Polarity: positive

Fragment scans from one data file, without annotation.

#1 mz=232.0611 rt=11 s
144.9913 9
232.0604 100

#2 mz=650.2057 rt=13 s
232.0597 36
233.0628 4
441.1312 100
442.1344 25
443.1301 17

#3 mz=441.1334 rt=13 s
232.0605 100
233.0639 11
234.0586 7
441.1332 14

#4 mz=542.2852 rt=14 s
196.1431 11
208.1438 6
279.1811 23
297.1907 31
298.1941 7
315.2019 100
316.2047 19
333.2125 97
334.2153 20
542.2839 9

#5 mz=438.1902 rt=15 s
70.0640 31
183.1452 5
210.0802 8
229.1538 100
230.1562 15
232.0595 50

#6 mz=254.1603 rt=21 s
70.0634 2
98.0575 1
125.0706 2
167.1171 3
194.1273 6
195.1121 39
196.1162 9
237.1336 4
254.1609 100

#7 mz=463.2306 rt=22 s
254.1600 100
255.1626 17

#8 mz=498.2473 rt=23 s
128.1042 14
289.1739 100
290.1765 14
291.1764 4

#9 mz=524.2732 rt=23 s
196.1426 7
208.1436 4
210.0780 15
297.1913 3
315.2010 100
316.2040 20
317.2066 3
524.2711 14

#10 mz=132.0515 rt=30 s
69.0692 6
86.0957 100
87.0983 7

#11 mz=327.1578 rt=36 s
210.0777 100
211.0814 14
212.0751 8

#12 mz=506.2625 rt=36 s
208.1437 7
209.1365 4
210.0757 21
251.1878 13
279.1813 100
280.1818 18
297.1914 55
298.0945 6
298.1946 11
336.1185 6

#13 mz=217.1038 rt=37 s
90.0537 2
184.0921 1
202.1076 1
217.1036 100

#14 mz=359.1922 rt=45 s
86.0583 10
171.1082 4
189.0863 100
190.0899 13

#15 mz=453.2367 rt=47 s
86.0904 5
196.1421 100
197.1503 16
208.1458 11
209.1470 5
210.0779 33
211.0793 6
226.1525 39
244.1674 6
248.0326 11

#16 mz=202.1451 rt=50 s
70.0664 3
85.0861 3
87.0667 3
88.0738 9
138.1259 4
156.1369 100
157.1395 16
202.1440 16

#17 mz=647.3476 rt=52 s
335.1646 100
336.1667 11
337.1698 4
535.0581 3
537.0584 5
647.3463 5

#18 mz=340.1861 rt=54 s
190.1219 17
210.0782 13
234.1128 36
251.1383 23
253.1514 13
306.1815 10
322.1739 37
324.1893 100
325.1908 20
340.1841 42

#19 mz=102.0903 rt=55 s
55.0509 5
57.0672 21
58.0356 1
58.0719 2
60.0451 25
62.0518 3
68.0457 1
79.0486 1
85.0272 10
102.0897 100

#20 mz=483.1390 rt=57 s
158.1161 3
212.0331 6
297.0849 7
325.1179 4
351.1361 4
369.1468 100
370.1501 22
371.1445 59
372.1514 12

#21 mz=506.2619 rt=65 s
208.1437 7
209.1365 4
210.0757 21
251.1878 13
279.1813 100
280.1818 18
297.1914 55
298.0945 6
298.1946 11
336.1185 6

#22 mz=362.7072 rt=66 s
70.0641 41
72.0771 23
127.0804 20
143.1178 100
155.0801 18
171.1098 50
249.1405 33
278.1594 32
332.1780 20
332.6922 17

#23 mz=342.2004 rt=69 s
207.1448 7
218.1121 5
219.1135 7
253.1509 18
254.1570 4
290.1546 4
306.1779 8
324.1902 100
325.1913 33
342.1982 31

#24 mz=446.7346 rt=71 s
70.0619 17
128.0839 6
129.0972 6
159.0811 4
171.0690 6
246.1049 5
297.1450 4
361.6982 10
362.2002 17
446.7303 100

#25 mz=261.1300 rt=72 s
261.1291 100

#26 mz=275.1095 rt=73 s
72.0785 6
181.9725 1
183.9844 2
193.9757 5
195.1046 3
217.0993 4
219.1029 2
237.0519 2
260.1120 3
275.1093 100

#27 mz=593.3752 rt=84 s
87.0434 4
96.0417 4
208.1458 6
251.1827 3
279.1801 100
280.1804 9
297.1869 65
298.1894 11

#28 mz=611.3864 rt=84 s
208.1439 3
251.1862 6
279.1807 62
280.1827 12
297.1909 100
298.1946 19

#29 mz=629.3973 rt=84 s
208.1430 5
251.1847 6
279.1802 74
280.1834 16
297.1905 100
298.1934 23
593.3734 5
611.3846 6

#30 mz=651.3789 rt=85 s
183.0711 6
337.1827 100
338.1860 23
651.3755 12

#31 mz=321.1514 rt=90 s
110.0641 1
303.1386 46
304.1422 6
321.1502 100

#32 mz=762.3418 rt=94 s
56.0504 72
70.0649 91
129.8336 77
159.0771 92
169.0905 69
213.1356 100
302.1152 86
345.1609 80
370.1688 79
465.2361 73

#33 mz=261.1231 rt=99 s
70.0627 100

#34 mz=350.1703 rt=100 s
88.0825 3
88.1079 4
97.0725 9
158.0804 6
159.1281 2
178.1071 3
207.1085 1
248.0408 1
305.9715 3
350.1713 100

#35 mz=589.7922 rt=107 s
174.0782 12
234.0972 9
260.1143 18
283.1321 8
385.7177 19
422.1942 11
517.7516 9
518.2562 16
574.2669 8
589.7970 100

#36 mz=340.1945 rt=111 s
89.0596 8
128.1105 9
132.0965 11
166.0803 11
178.0816 100
195.1073 6
210.0769 11
323.1689 59
324.1662 8
340.1962 15

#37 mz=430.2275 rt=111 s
86.0906 6
143.0789 6
171.1139 4
260.1230 100
261.1287 22
302.1584 4
361.1258 3
368.1633 5
391.8016 4
423.1110 6

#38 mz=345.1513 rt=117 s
72.0813 5
118.0870 6
132.0965 4
143.0856 4
143.1211 4
144.0606 5
188.0911 12
230.0978 14
231.1039 4
345.1500 100

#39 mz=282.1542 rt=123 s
85.0278 32
88.0419 59
88.0694 97
127.0326 100
145.0466 61
146.0558 61
151.1318 36
177.1027 47
212.1903 40
266.2458 56

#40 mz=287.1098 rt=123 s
88.0779 4
109.0683 4
125.0536 6
185.0424 36
207.9421 11
211.0834 2
254.8915 5
271.0999 2
271.1459 2
287.1100 100

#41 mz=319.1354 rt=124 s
120.0760 1
132.0099 1
261.1317 3
319.1344 100

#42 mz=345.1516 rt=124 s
111.0622 3
118.0864 6
144.0675 4
186.0125 5
188.1026 9
231.0402 4
257.1777 6
306.0748 3
330.1926 6
345.1534 100

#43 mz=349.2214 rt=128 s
70.0631 14
89.0668 17
95.0574 16
114.0872 27
115.0893 20
166.0903 14
180.1447 100
181.1457 18
208.1426 75
209.1499 28

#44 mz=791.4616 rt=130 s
253.1176 5
407.2251 100
408.2285 22
409.2278 5
791.4557 24

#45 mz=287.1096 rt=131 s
86.0943 25
126.0403 13
128.1037 26
130.0877 22
162.0529 17
180.0585 24
185.0347 48
254.1229 13
258.1097 16
287.1112 100

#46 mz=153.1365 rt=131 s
70.0641 6
71.0483 4
112.0742 100

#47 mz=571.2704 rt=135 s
72.0803 20
187.1056 100
188.1043 19
339.1611 6
367.1601 22
385.1723 47
386.1623 9
387.1822 6
557.1717 7
571.2778 19

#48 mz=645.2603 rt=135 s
192.0583 55
220.0564 100
259.0907 60
275.1331 45
277.1023 55
333.1348 47
364.1378 47
462.1843 54
511.2049 93
512.1886 49

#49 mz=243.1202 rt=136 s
86.0957 68
129.0627 18
141.0590 11
156.1037 10
197.1256 100
198.1303 15
203.0517 9
225.1220 75
226.1246 21
228.1225 10

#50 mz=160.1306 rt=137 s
69.0296 14
91.0463 16
93.0342 13
100.1103 100
102.0958 28
114.0918 16
125.0885 27
142.1226 25
145.0797 30
160.1280 50

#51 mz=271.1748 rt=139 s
70.0660 3
86.0936 11
144.0737 3
158.0838 3
193.8847 3
225.1656 3
254.1529 4
256.1019 6
257.0895 3
271.1739 100

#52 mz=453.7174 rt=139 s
70.0625 100
71.0665 32
198.1294 22
226.1192 21
244.1283 35
371.1728 27
396.1842 81
414.1884 65
436.2057 35
447.6917 44

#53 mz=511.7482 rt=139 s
147.0793 20
244.1277 75
255.1390 18
286.1662 17
354.1741 50
355.1660 29
398.2064 100
400.2130 14
462.7284 16
502.7470 21

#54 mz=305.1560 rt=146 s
305.1553 100

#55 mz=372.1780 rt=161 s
70.0668 23
90.0503 13
129.0653 22
130.0486 29
148.0584 100
197.1259 18
198.1306 23
214.0195 18
229.1106 15
233.1106 25

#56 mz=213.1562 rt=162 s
72.0815 4
82.0607 4
84.0797 100
85.0823 10
126.0896 7
127.0716 3
136.1072 3
137.0974 5
154.1178 9
167.0461 4

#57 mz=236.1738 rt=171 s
70.0692 2
82.0642 3
84.0053 3
86.0944 3
111.0887 6
124.0933 3
125.1039 3
178.1480 2
190.1208 2
236.1749 100

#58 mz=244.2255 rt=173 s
72.0722 10
104.1037 35
145.1367 11
206.9257 1
228.1230 2
242.2118 1
244.2235 100

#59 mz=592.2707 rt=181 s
171.0773 23
177.1026 6
313.1441 7
388.1728 70
389.1862 9
446.1978 35
447.1877 6
517.2341 16
573.7571 7
592.2707 100

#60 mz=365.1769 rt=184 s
102.0537 2
175.1286 2
258.0410 1
347.1663 31
348.1657 4
349.1711 2
357.6784 1
365.1766 100

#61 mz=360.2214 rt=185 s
86.0932 7
87.0424 100
117.0912 17
131.0682 31
132.0693 9
175.0959 14
219.1195 60
307.1696 53
308.1755 13
360.2206 11

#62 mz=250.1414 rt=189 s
68.0493 7
99.9831 13
115.9583 55
116.9597 7
120.0763 11
132.0887 10
161.0561 8
204.1361 100
205.1420 21
250.1422 27

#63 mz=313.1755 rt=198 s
60.0414 4
70.0659 3
109.0725 4
171.0743 6
228.1147 6
234.1150 8
269.1431 42
270.1414 7
309.7259 3
313.1744 100

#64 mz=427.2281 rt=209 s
70.0605 6
86.0949 13
219.1507 5
294.1703 6
339.1780 7
354.1743 8
363.1980 100
363.6993 51
364.2031 13
427.2315 5

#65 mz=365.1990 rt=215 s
86.0898 12
114.0867 23
122.0942 13
159.1088 16
166.0885 19
208.1433 64
250.1840 17
321.2299 15
347.1714 16
349.2213 100

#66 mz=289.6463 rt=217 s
56.0475 22
70.0664 56
86.0943 100
87.0997 30
98.0917 15
115.9569 33
135.0650 16
188.0935 18
191.0778 23
209.9339 17

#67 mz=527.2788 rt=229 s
86.0921 8
187.0988 8
285.1511 9
357.1750 100
358.1768 27
471.5588 8
484.2232 8
509.2518 6
519.2128 6
527.2729 34

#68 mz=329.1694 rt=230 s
89.0673 11
125.0973 6
142.0630 6
175.1174 6
188.0872 14
240.1037 7
243.1235 15
251.1638 5
312.1629 6
329.1679 100

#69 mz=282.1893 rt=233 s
57.0697 22
69.0656 19
70.0605 25
73.0653 17
89.0575 100
133.0810 29
150.0097 16
177.1066 49
198.1728 13
282.1910 78

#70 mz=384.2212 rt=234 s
89.0575 23
129.0514 8
133.0799 15
173.0784 52
174.0850 8
254.1557 6
367.1971 100
368.1946 20
369.2014 9
384.2212 18

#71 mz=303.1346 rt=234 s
79.0507 2
88.0699 1
107.0469 2
155.0799 5
156.0745 3
188.0679 2
201.1133 2
205.0897 3
242.1092 2
303.1322 100

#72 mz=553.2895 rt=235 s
70.0661 7
101.0683 9
157.0950 6
285.1526 14
342.1714 7
382.7065 11
466.2390 6
475.2391 18
475.7508 7
553.2877 100

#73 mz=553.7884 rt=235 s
129.0986 40
155.0807 25
157.0939 63
286.1361 26
343.1547 25
382.7010 100
383.2078 61
411.2229 22
475.7416 82
544.7759 20

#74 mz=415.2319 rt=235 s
89.0534 13
120.0816 17
133.0784 8
141.0614 21
162.0988 6
266.1629 6
267.1280 5
330.1265 7
408.6907 8
415.2324 100

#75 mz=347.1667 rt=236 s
180.1055 1
213.9998 2
251.1283 1
300.1100 1
347.1672 100

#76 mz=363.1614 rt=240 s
70.0622 1
84.0472 5
111.0423 2
159.1126 3
257.0292 3
285.1389 2
305.1603 2
312.0782 2
355.2188 2
363.1591 100

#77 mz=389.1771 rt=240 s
232.0540 1
242.1899 1
260.1057 2
345.1643 1
371.1676 1
372.2159 1
389.1751 100

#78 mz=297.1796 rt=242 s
97.0749 3
133.0773 1
177.1100 1
186.0960 1
197.1303 5
231.0919 1
283.1750 1
297.1791 100

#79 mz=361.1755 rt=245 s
51.0197 2
77.0372 1
97.0703 2
119.0474 2
120.0472 2
197.1264 6
198.1266 4
211.1387 5
229.1231 1
361.1736 100

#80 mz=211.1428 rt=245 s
56.0235 4
70.0631 8
89.0570 14
100.0728 6
107.0633 4
116.1002 4
153.1123 4
177.1170 11
195.1186 4
211.1423 100

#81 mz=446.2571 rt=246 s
87.0409 7
89.0600 16
129.0520 12
131.0670 7
283.1739 21
411.2188 37
412.2289 15
429.2331 100
430.2399 34
431.2366 8

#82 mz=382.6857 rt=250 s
70.0663 20
129.1004 24
167.0806 41
195.0751 29
244.1682 100
259.0721 56
341.6676 22
342.1988 19
378.8519 16
382.6808 39

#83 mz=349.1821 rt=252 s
349.1818 100

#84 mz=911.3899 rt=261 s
379.1662 7
437.1785 7
541.2305 7
629.2336 6
629.7607 8
630.2758 6
864.3306 9
865.3069 6
902.3659 10
911.3893 100

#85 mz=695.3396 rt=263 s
187.1077 15
214.1311 11
328.2217 27
454.2302 11
503.2486 7
527.2345 8
573.7873 7
612.3046 10
669.3340 9
695.3333 100

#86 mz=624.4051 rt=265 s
70.0631 2
84.0788 2
129.1001 8
197.1241 2
312.1884 5
313.2127 3
440.2826 2
509.3434 5
510.3426 3
624.4072 100

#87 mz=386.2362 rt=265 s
87.0447 100
131.0657 64
133.0841 80
217.1520 30
263.1512 40
265.1595 40
310.1033 37
370.2016 34
371.2209 49
386.2397 31

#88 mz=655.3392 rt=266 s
70.0633 6
358.2125 4
485.2369 33
486.2373 7
601.6189 4
623.1653 4
648.3303 7
652.6044 5
653.5294 5
655.3364 100

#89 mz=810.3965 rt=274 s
295.1121 3
357.1696 4
454.2332 3
512.2518 5
624.2986 8
630.2690 3
640.2902 7
641.2753 5
796.3494 4
810.3923 100

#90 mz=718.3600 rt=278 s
86.0939 3
373.1700 1
472.2341 4
486.2522 2
506.2086 2
557.3202 2
567.2994 1
585.3192 11
586.3223 5
718.3585 100

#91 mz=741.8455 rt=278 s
357.1743 27
422.1973 29
557.1111 17
564.2323 34
570.2300 25
570.7739 24
592.2518 23
704.8244 16
732.8248 32
741.8439 100

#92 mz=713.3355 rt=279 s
70.0664 10
300.1513 22
301.1577 15
470.2296 14
536.2527 11
563.7676 13
592.2803 13
704.3475 12
704.8202 10
713.3337 100

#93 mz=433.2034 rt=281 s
433.2028 100

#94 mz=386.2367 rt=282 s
87.0411 17
89.0602 40
113.0571 52
133.0830 100
177.1091 40
333.1897 70
351.2011 32
371.2316 31
372.2248 25
386.2337 54

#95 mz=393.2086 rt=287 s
393.2081 100

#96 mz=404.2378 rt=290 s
86.0542 22
87.0423 24
88.0458 16
109.0723 20
132.0615 100
143.1112 28
175.0992 28
176.0988 15
263.1375 21
351.1933 60

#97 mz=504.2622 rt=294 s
70.0620 20
155.0728 19
187.1013 42
188.1118 15
244.1273 100
245.1221 26
355.1111 21
407.2108 15
426.2178 20
492.4646 18

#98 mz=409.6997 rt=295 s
70.0616 61
136.0691 21
187.1091 100
249.1570 45
277.1517 27
328.1352 22
338.1450 16
378.1566 22
400.6924 18
407.1965 33

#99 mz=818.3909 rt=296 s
136.0769 3
181.0937 3
187.1048 5
199.0976 2
413.1993 17
503.2365 3
632.2943 3
669.2885 2
729.3514 2
818.3923 100

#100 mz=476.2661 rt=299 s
89.0585 20
133.0842 26
177.1107 13
221.1360 4
459.2780 100
460.2812 29
461.2846 6

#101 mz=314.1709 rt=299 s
59.0478 52
72.0771 10
89.0575 11
103.0738 47
133.0872 10
147.0981 33
148.0998 18
177.1139 10
297.1885 100
298.1870 25

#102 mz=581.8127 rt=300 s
86.0578 7
268.1413 8
381.2043 5
440.7323 5
496.7561 100
497.2615 75
497.7698 13
510.6886 5
555.2852 6
581.8118 68

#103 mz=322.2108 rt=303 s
82.0605 1
85.0307 1
86.1004 1
126.0909 1
128.1004 1
197.1282 2
198.1437 1
199.1358 1
319.1260 1
322.2114 100

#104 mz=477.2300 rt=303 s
477.2281 100

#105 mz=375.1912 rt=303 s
51.0233 2
97.0712 2
123.0425 2
128.0948 1
168.0625 1
211.1431 18
212.1454 4
224.0881 2
336.1569 1
375.1902 100

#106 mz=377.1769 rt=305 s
86.0915 5
147.0741 13
189.0909 5
215.0894 2
217.1322 9
233.1188 5
313.1989 2
320.1931 15
367.2151 5
377.1772 100

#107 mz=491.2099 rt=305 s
73.0236 2
87.0444 1
127.0860 1
193.0451 1
231.0935 2
401.0978 1
433.2111 2
434.1911 1
459.4457 1
491.2078 100

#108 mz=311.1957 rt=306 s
97.0737 3
197.1240 1
211.1395 3
311.1947 100

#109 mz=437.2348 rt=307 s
437.2339 100

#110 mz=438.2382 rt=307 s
112.0733 4
133.0817 10
138.0890 100
141.0468 13
156.1002 72
157.0988 16
193.1057 4
273.2093 7
273.2411 4
335.3514 5

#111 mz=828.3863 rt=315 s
127.0860 65
212.1057 34
228.1256 31
283.1381 30
387.1878 32
415.2014 37
444.2087 33
546.2530 100
547.2725 46
697.3259 83

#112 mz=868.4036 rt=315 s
296.1269 6
522.2239 5
635.2993 17
636.2981 8
670.3314 14
750.3551 5
850.3875 12
851.3883 13
865.7317 5
868.4005 100

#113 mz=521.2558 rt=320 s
521.2560 100

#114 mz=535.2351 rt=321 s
84.0773 1
87.0444 2
123.0783 1
159.0761 1
217.0992 1
477.2350 5
478.2318 1
518.3159 1
527.7516 1
535.2333 100

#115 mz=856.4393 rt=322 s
284.1210 2
397.2050 1
496.2756 2
497.2481 1
610.3126 2
643.3269 13
644.3300 5
709.3865 3
845.6964 1
856.4377 100

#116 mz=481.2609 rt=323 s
481.2599 100

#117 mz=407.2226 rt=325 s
86.0935 58
137.0744 44
176.0755 61
203.0958 70
211.1375 64
260.1140 73
294.1162 61
341.2223 69
349.1878 100
350.1793 95

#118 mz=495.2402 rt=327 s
437.2254 2
495.2390 100
